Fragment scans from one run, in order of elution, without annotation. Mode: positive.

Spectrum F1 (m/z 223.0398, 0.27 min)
58.066[5.3]
78.956[4.9]
96.922[100.0]
120.987[2.8]
130.086[3.2]
164.920[26.3]
205.069[2.8]
208.954[3.4]
218.984[4.4]
223.041[13.0]

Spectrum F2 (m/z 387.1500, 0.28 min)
119.019[2.9]
157.035[4.7]
205.069[100.0]
206.072[3.8]
223.066[17.2]
265.076[6.0]
279.092[5.6]

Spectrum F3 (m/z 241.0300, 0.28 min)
101.008[8.2]
119.019[19.4]
143.019[9.9]
157.035[26.6]
161.029[5.9]
175.045[9.6]
205.056[18.7]
223.066[59.9]
224.068[5.6]
241.032[100.0]

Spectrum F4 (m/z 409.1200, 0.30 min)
156.063[27.9]
179.017[25.4]
213.045[22.5]
227.052[34.6]
245.048[100.0]
277.089[82.6]
287.051[26.0]
301.074[30.9]
305.056[70.4]
319.072[30.2]

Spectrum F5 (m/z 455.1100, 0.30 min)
233.034[2.5]
257.035[2.7]
272.983[2.1]
287.045[5.4]
301.061[3.6]
305.056[14.7]
319.072[6.6]
409.104[100.0]
410.106[18.2]
455.116[9.0]

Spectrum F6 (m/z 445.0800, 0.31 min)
80.948[9.1]
205.069[8.5]
213.044[10.8]
251.061[4.6]
263.012[7.0]
287.045[5.8]
305.056[15.0]
319.072[6.1]
409.105[100.0]
410.106[17.8]

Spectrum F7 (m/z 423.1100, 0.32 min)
157.035[5.7]
205.056[7.7]
223.066[29.8]
241.032[45.2]
242.034[4.6]
259.043[7.4]
265.076[9.2]
279.092[8.7]
387.135[100.0]
388.137[14.6]

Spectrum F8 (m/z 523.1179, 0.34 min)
171.050[9.5]
175.045[7.8]
201.061[7.2]
223.066[6.9]
281.017[25.2]
281.069[7.5]
341.039[100.0]
342.041[13.9]
359.049[30.3]
523.118[12.0]

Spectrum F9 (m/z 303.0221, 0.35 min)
119.019[4.3]
143.019[2.5]
157.035[5.3]
175.046[2.7]
205.056[10.7]
206.055[3.9]
223.066[83.6]
224.068[8.3]
241.077[11.1]
303.023[100.0]

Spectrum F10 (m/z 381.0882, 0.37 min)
119.019[16.9]
133.034[18.4]
157.035[100.0]
175.045[57.7]
205.056[16.7]
217.057[16.6]
223.066[80.4]
265.076[91.3]
363.077[24.3]
381.083[22.3]

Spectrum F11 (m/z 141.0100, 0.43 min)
58.954[9.3]
72.937[9.4]
82.014[12.4]
100.024[100.0]
109.032[9.8]
113.964[23.1]
117.990[25.8]
118.035[37.3]
131.974[9.9]
136.001[20.8]

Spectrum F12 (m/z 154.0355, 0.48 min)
102.022[54.6]
107.001[26.6]
113.964[26.0]
120.032[18.9]
130.017[100.0]
130.982[32.8]
131.020[13.5]
131.974[13.1]
148.027[17.9]
149.008[20.3]

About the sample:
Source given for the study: environmental samples
Instrument: Q Exactive
Preparation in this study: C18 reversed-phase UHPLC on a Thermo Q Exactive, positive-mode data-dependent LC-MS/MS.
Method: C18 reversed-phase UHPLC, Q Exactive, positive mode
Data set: EMP 500 Metabolomics
